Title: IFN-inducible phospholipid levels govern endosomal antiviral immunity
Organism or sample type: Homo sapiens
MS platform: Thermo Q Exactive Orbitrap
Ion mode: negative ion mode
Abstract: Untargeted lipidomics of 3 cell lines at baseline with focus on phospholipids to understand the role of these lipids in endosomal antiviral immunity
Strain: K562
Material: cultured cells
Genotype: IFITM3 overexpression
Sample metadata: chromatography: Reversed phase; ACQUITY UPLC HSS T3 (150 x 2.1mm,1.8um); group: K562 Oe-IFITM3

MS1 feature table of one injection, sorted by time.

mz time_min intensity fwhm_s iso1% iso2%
205.110 2.46 1.7e4 87 - -
218.130 2.46 4.6e3 6 - -
228.125 2.46 4.5e3 60 - -
218.094 2.46 4.3e3 18 - -
230.140 2.47 1.4e4 116 - -
192.114 2.47 1.3e4 100 - -
171.067 2.47 1.3e4 131 - -
194.094 2.47 1.2e4 109 - -
188.083 2.47 1.0e4 43 - -
229.110 2.47 1.0e4 117 - -
207.114 2.47 8.7e3 100 - -
160.976 2.47 6.7e3 10 - -
252.136 2.47 6.4e3 22 - -
161.083 2.47 5.5e3 7 - -
261.137 2.47 5.4e3 50 - -
238.871 2.47 5.0e3 57 - -
266.152 2.47 4.9e3 2 - -
224.105 2.47 4.8e3 17 - -
190.986 2.47 4.7e3 13 - -
209.130 2.48 1.1e4 92 - -
175.087 2.48 4.5e3 49 - -
233.868 2.48 4.0e3 8 - -
166.993 2.48 3.7e3 7 - -
180.103 2.49 4.8e3 17 - -
258.137 2.49 4.3e3 20 - -
213.909 2.51 2.1e4 98 - -
294.915 2.51 6.7e3 62 - -
393.964 2.51 4.5e3 25 - -
202.026 2.51 1.2e4 106 - -
192.103 2.51 5.3e3 95 - -
178.966 2.51 4.8e3 54 - -
250.121 2.53 7.9e3 38 - -
212.130 2.53 4.6e3 3 - -
156.981 2.53 4.5e3 15 - -
240.909 2.53 4.1e3 5 - -
314.898 2.53 4.1e3 23 - -
211.063 2.53 3.7e3 5 - -
207.125 2.53 4.5e3 12 - -
273.137 2.53 3.9e3 15 - -
296.887 2.54 5.1e3 23 - -
165.078 2.54 3.8e3 10 - -
173.082 2.55 8.4e3 87 - -
216.125 2.55 7.8e3 93 - -
274.905 2.55 5.9e3 79 - -
177.067 2.55 4.7e3 23 - -
260.142 2.55 4.1e3 4 - -
158.072 2.55 3.8e3 5 - -
246.126 2.55 3.8e3 12 - -
178.943 2.56 4.5e3 8 - -
1281.004 2.56 4.0e3 14 - -
175.029 2.56 3.9e3 23 - -
150.001 2.57 2.6e4 5 - -
190.099 2.57 2.3e4 130 - -
385.966 2.57 4.0e3 14 - -
172.062 2.57 4.0e3 8 - -
198.114 2.58 5.8e3 41 - -
440.949 2.58 5.3e3 38 - -
198.089 2.58 5.2e3 34 - -
201.078 2.58 4.7e3 25 - -
256.121 2.58 4.4e3 5 - -
392.967 2.58 4.0e3 12 - -
376.918 2.58 7.5e3 61 - -
211.146 2.58 6.7e3 46 - -
237.973 2.58 4.6e3 8 - -
157.061 2.59 7.1e3 103 - -
379.949 2.59 4.4e3 14 - -
253.145 2.59 3.7e3 14 - -
169.062 2.60 7.6e3 91 - -
160.976 2.60 6.8e3 4 - -
378.914 2.60 3.8e3 6 - -
344.929 2.61 4.6e3 7 - -
153.103 2.62 3.1e4 3 - -
276.942 2.62 1.9e4 83 - -
237.872 2.62 5.0e3 32 - -
211.920 2.62 4.1e3 7 - -
281.213 2.62 4.0e3 9 - -
182.093 2.63 9.6e3 105 - -
186.078 2.63 5.3e3 103 - -
242.185 2.63 4.4e3 19 - -
187.062 2.63 4.2e3 11 - -
178.062 2.64 6.0e3 27 - -
271.193 2.65 1.2e4 5 - -
250.157 2.65 7.5e3 74 - -
296.261 2.65 3.8e3 7 - -
408.171 2.66 6.9e3 3 - -
275.153 2.66 6.2e3 87 - -
155.046 2.66 5.1e3 9 - -
193.087 2.66 4.9e3 23 - -
176.960 2.66 4.8e3 53 - -
281.108 2.66 4.6e3 47 - -
192.911 2.66 4.4e3 13 - -
200.137 2.66 4.0e3 10 - -
174.992 2.67 2.3e4 127 - -
224.028 2.67 1.3e4 3 - -
220.996 2.67 1.3e4 140 - -
241.040 2.67 1.2e4 4 - -
155.071 2.67 1.1e4 110 - -
225.026 2.67 1.0e4 3 - -
160.976 2.67 6.2e3 8 - -
225.008 2.67 5.9e3 3 - -
153.055 2.67 5.8e3 31 - -
398.983 2.67 4.3e3 23 - -
183.067 2.67 4.0e3 96 - -
377.916 2.69 8.3e3 23 - -
251.203 2.69 5.4e3 35 - -
289.168 2.69 5.3e3 90 - -
402.072 2.69 4.9e3 5 - -
339.054 2.69 4.8e3 5 - -
306.053 2.70 2.9e4 4 - -
321.066 2.70 2.8e4 4 - -
285.121 2.70 2.0e4 4 - -
163.087 2.70 1.6e4 130 - -
305.055 2.70 1.5e4 4 - -
262.063 2.70 1.2e4 4 - -
403.165 2.70 1.2e4 2 - -
271.105 2.70 1.0e4 4 - -
219.008 2.70 9.3e3 26 - -
295.912 2.70 8.3e3 23 - -
401.074 2.70 8.3e3 4 - -
297.006 2.70 7.1e3 3 - -
259.050 2.70 6.2e3 4 - -
387.059 2.70 6.1e3 4 - -
399.981 2.70 5.7e3 24 - -
243.034 2.70 5.5e3 4 - -
199.109 2.70 4.9e3 39 - -
186.114 2.70 4.5e3 53 - -
222.961 2.70 4.3e3 162 - -
241.085 2.70 4.2e3 4 - -
227.208 2.70 4.2e3 149 - -
235.979 2.71 2.0e4 167 - -
191.984 2.71 1.6e4 150 - -
204.114 2.71 1.3e4 107 - -
273.067 2.71 8.5e3 3 - -
174.947 2.71 5.7e3 7 - -
388.057 2.71 5.5e3 3 - -
153.092 2.71 4.9e3 94 - -
224.105 2.71 4.4e3 18 - -
1365.977 2.71 3.8e3 11 - -
219.000 2.72 4.7e3 96 - -
163.040 2.72 4.6e3 53 - -
232.110 2.72 4.6e3 18 - -
158.072 2.72 3.8e3 7 - -
171.027 2.73 4.6e3 24 - -
209.155 2.73 4.6e3 28 - -
308.163 2.73 3.9e3 18 - -
224.141 2.74 1.0e4 10 - -
177.078 2.74 7.7e3 15 - -
165.103 2.74 7.0e3 121 - -
197.082 2.74 4.5e3 24 - -
211.063 2.74 4.3e3 10 - -
252.897 2.74 4.1e3 11 - -
296.163 2.74 3.8e3 9 - -
164.046 2.75 5.1e3 102 - -
355.851 2.75 4.9e3 4 - -
199.893 2.75 4.2e3 17 - -
208.950 2.76 1.0e4 92 - -
255.220 2.76 5.7e3 20 - -
195.078 2.76 4.9e3 75 - -
379.949 2.76 4.6e3 8 - -
226.120 2.76 4.6e3 41 - -
198.906 2.76 4.1e3 28 - -
237.125 2.76 4.0e3 15 - -
270.976 2.77 4.9e3 5 - -
1165.988 2.77 3.7e3 3 - -
160.976 2.79 6.7e3 8 - -
226.145 2.79 4.5e3 3 - -
240.909 2.79 4.5e3 36 - -
227.196 2.79 3.7e3 5 - -
151.087 2.80 2.0e4 125 - -
314.907 2.80 4.6e3 3 - -
251.116 2.80 4.3e3 43 - -
358.871 2.80 4.1e3 13 - -
239.068 2.81 1.2e4 5 - -
434.187 2.81 1.0e4 3 - -
192.078 2.81 8.5e3 39 - -
243.197 2.81 4.8e3 40 - -
283.030 2.81 3.9e3 5 - -
159.015 2.81 3.8e3 9 - -
178.943 2.81 3.7e3 10 - -
261.137 2.82 5.9e3 10 - -
295.265 2.82 4.5e3 14 - -
165.086 2.82 4.3e3 12 - -
233.868 2.82 3.9e3 15 - -
207.125 2.82 3.7e3 6 - -
240.969 2.83 6.9e3 135 - -
151.070 2.83 4.1e3 15 - -
167.107 2.83 3.7e3 13 - -
186.114 2.84 4.2e3 12 - -
189.008 2.85 7.7e3 144 - -
165.019 2.85 6.9e3 22 - -
283.168 2.85 6.8e3 15 - -
202.109 2.85 3.9e3 23 - -
344.930 2.86 5.8e3 12 - -
191.083 2.86 5.8e3 26 - -
188.010 2.86 5.0e3 85 - -
201.078 2.86 5.2e3 5 - -
156.056 2.86 4.6e3 40 - -
211.930 2.87 5.8e3 75 - -
237.187 2.87 4.5e3 20 - -
1380.997 2.87 4.2e3 5 - -
155.046 2.88 3.8e3 16 - -
157.052 2.89 1.2e4 119 - -
325.313 2.89 5.4e3 4 - -
233.105 2.89 5.3e3 92 - -
393.964 2.90 4.3e3 16 - -
179.102 2.91 6.8e3 93 - -
177.067 2.91 4.0e3 21 - -
260.964 2.91 3.8e3 13 - -
237.972 2.91 3.8e3 6 - -
392.967 2.92 4.7e3 9 - -
155.107 2.93 1.5e4 8 - -
237.975 2.93 6.0e3 30 - -
174.934 2.93 3.9e3 6 - -
230.987 2.93 3.7e3 3 - -
236.978 2.94 2.6e4 144 - -
222.956 2.94 1.6e4 138 - -
242.185 2.94 4.0e3 13 - -
252.136 2.95 4.2e3 7 - -
159.067 2.96 1.2e4 122 - -
198.078 2.96 4.6e3 67 - -
160.088 2.96 3.7e3 5 - -
255.248 2.97 5.6e3 6 - -
201.078 2.97 5.0e3 18 - -
212.130 2.97 4.3e3 15 - -
299.260 2.97 4.0e3 3 - -
188.866 2.97 4.0e3 39 - -
291.009 2.98 3.7e3 8 - -
171.114 2.99 3.8e3 9 - -
222.078 3.01 4.5e3 4 - -
230.987 3.01 3.9e3 4 - -
161.083 3.03 5.0e3 18 - -
209.850 3.03 4.1e3 8 - -
165.055 3.03 3.9e3 6 - -
1281.005 3.03 3.7e3 10 - -
295.265 3.04 4.1e3 8 - -
270.209 3.05 1.6e4 4 - -
221.082 3.05 4.7e3 39 - -
160.976 3.06 7.3e3 13 - -
178.943 3.06 3.9e3 19 - -
209.119 3.07 5.5e3 99 - -
289.168 3.07 4.1e3 30 - -
366.995 3.07 3.9e3 3 - -
458.921 3.07 4.0e3 4 - -
1365.976 3.08 4.7e3 12 - -
229.181 3.09 1.1e4 4 - -
255.248 3.10 5.0e3 11 - -
195.103 3.11 5.2e3 111 - -
174.934 3.11 3.8e3 7 - -
180.114 3.11 3.7e3 22 - -
176.960 3.12 4.0e3 22 - -
311.137 3.12 3.8e3 13 - -
251.130 3.12 3.7e3 8 - -
424.972 3.13 1.2e4 3 - -
172.994 3.13 1.1e4 107 - -
230.987 3.13 6.2e3 5 - -
178.966 3.13 5.2e3 95 - -
242.184 3.13 4.5e3 13 - -
190.986 3.14 4.8e3 6 - -
499.165 3.15 5.0e3 11 - -
344.930 3.15 4.2e3 21 - -
378.951 3.15 3.7e3 21 - -
150.067 3.16 3.2e4 16 - -
247.121 3.16 4.5e3 18 - -
165.086 3.16 4.1e3 11 - -
221.105 3.16 3.9e3 6 - -
153.103 3.17 2.7e4 16 - -
168.114 3.17 4.0e3 2 - -
291.009 3.17 3.7e3 20 - -
363.901 3.18 3.8e3 29 - -
237.872 3.18 3.7e3 6 - -
199.109 3.18 3.7e3 7 - -
293.177 3.19 2.6e4 4 20 -
236.105 3.19 1.2e4 4 - -
211.920 3.19 5.3e3 28 - -
198.089 3.19 3.8e3 6 - -
221.155 3.20 5.5e3 8 - -
249.150 3.20 4.3e3 7 - -
152.035 3.21 7.4e3 4 - -
186.122 3.21 4.7e3 50 - -
226.145 3.21 3.7e3 13 - -
287.046 3.22 9.7e3 69 - -
186.114 3.22 3.9e3 17 - -
200.137 3.23 4.6e3 39 - -
162.931 3.24 1.2e4 135 - -
256.201 3.24 3.8e3 29 - -
203.991 3.26 1.4e4 166 - -
176.970 3.26 1.2e4 100 - -
240.909 3.26 4.2e3 27 - -
185.093 3.27 4.3e3 41 - -
365.933 3.29 5.0e3 48 - -
311.137 3.29 3.8e3 6 - -
164.046 3.29 3.9e3 10 - -
281.897 3.29 3.8e3 8 - -
316.980 3.30 6.4e3 15 - -
168.066 3.30 5.0e3 49 - -
211.098 3.30 4.2e3 8 - -
168.114 3.30 4.0e3 14 - -
210.932 3.31 4.8e3 100 - -
281.213 3.31 4.6e3 35 - -
364.935 3.32 4.4e3 20 - -
234.065 3.32 4.0e3 4 - -
255.223 3.34 3.7e3 5 - -
393.964 3.35 4.6e3 9 - -
161.935 3.36 6.2e3 22 - -
311.224 3.36 4.3e3 8 - -
211.064 3.37 4.3e3 40 - -
160.976 3.39 7.2e3 33 - -
237.872 3.39 4.1e3 16 - -
398.983 3.39 3.9e3 7 - -
241.575 3.40 6.4e3 24 - -
1281.001 3.40 3.7e3 3 - -
371.950 3.41 4.1e3 31 - -
234.065 3.42 4.3e3 2 - -
176.950 3.43 2.1e4 182 - -
239.068 3.43 1.3e4 31 - -
394.977 3.43 3.1e4 2 - -
330.981 3.43 9.9e3 2 - -
182.989 3.43 4.5e3 28 - -
270.147 3.43 4.2e3 10 - -
351.204 3.45 5.2e3 3 - -
207.012 3.45 4.5e3 39 - -
241.073 3.46 2.0e4 34 - -
176.960 3.46 3.8e3 21 - -
163.952 3.46 1.8e4 95 - -
150.067 3.48 2.4e4 3 - -
237.187 3.48 4.7e3 23 - -
238.871 3.48 4.1e3 32 - -
178.062 3.48 3.7e3 20 - -
325.313 3.49 4.3e3 92 - -
254.177 3.49 4.3e3 15 - -
159.939 3.50 1.3e4 155 - -
269.132 3.50 1.2e4 3 22 -
299.143 3.50 1.1e4 2 - -
255.220 3.50 6.1e3 56 - -
373.272 3.50 4.8e3 2 - -
1380.995 3.50 4.5e3 18 - -
285.208 3.51 1.8e4 4 - -
483.154 3.51 1.5e4 30 - -
339.328 3.52 4.2e3 7 - -
243.136 3.52 3.9e3 7 - -
209.850 3.53 3.7e3 3 - -
391.023 3.54 6.5e3 15 - -
484.157 3.54 5.7e3 30 - -
255.223 3.54 3.9e3 8 - -
204.904 3.54 3.9e3 13 - -
325.151 3.54 3.8e3 6 - -
239.130 3.55 1.4e4 4 - -
195.139 3.55 1.3e4 4 - -
330.982 3.55 6.5e3 2 - -
251.203 3.55 4.6e3 44 - -
394.977 3.56 2.4e4 2 - -
285.127 3.56 1.8e4 3 - -
228.161 3.56 4.4e3 38 - -
1365.979 3.56 4.2e3 10 - -
243.125 3.56 3.8e3 29 - -
163.062 3.56 3.8e3 8 - -
270.209 3.57 4.2e3 18 - -
283.168 3.59 4.3e3 11 - -
255.590 3.60 6.9e3 3 - -
255.248 3.61 5.0e3 17 - -
251.115 3.61 3.8e3 10 - -
555.222 3.62 4.2e3 20 - -
223.146 3.62 4.1e3 52 - -
474.969 3.64 1.7e4 3 - -
249.079 3.64 1.1e4 26 - -
243.161 3.64 6.9e3 11 - -
519.151 3.65 1.0e4 19 33 -
529.140 3.65 6.5e3 2 - -
223.029 3.66 1.4e4 5 - -
448.309 3.66 5.5e3 3 - -
378.951 3.66 4.2e3 46 - -
293.177 3.66 7.7e3 25 - -
237.975 3.66 4.3e3 6 - -
242.185 3.66 4.1e3 31 - -
218.999 3.66 3.8e3 8 - -
317.891 3.68 4.7e3 8 - -
182.950 3.68 3.8e3 5 - -
249.154 3.68 4.6e3 13 - -
178.087 3.68 4.0e3 12 - -
250.157 3.68 3.8e3 16 - -
209.094 3.69 3.7e3 6 - -
283.112 3.70 1.7e4 3 - -
255.089 3.70 1.5e4 28 - -
269.177 3.70 8.3e3 48 - -
255.223 3.70 4.0e3 9 - -
356.909 3.70 3.8e3 7 - -
237.951 3.70 3.7e3 11 - -
289.947 3.71 6.2e3 65 - -
417.157 3.71 4.7e3 41 - -
197.082 3.71 3.7e3 32 - -
371.246 3.73 1.9e4 3 23 -
268.193 3.73 1.5e4 52 - -
499.165 3.74 8.4e3 21 39 -
257.926 3.74 4.9e3 55 - -
364.935 3.75 3.7e3 4 - -
215.166 3.76 1.9e4 4 - -
162.934 3.76 7.4e3 89 - -
250.146 3.76 4.5e3 55 - -
175.029 3.76 4.4e3 85 - -
249.150 3.77 7.7e3 4 - -
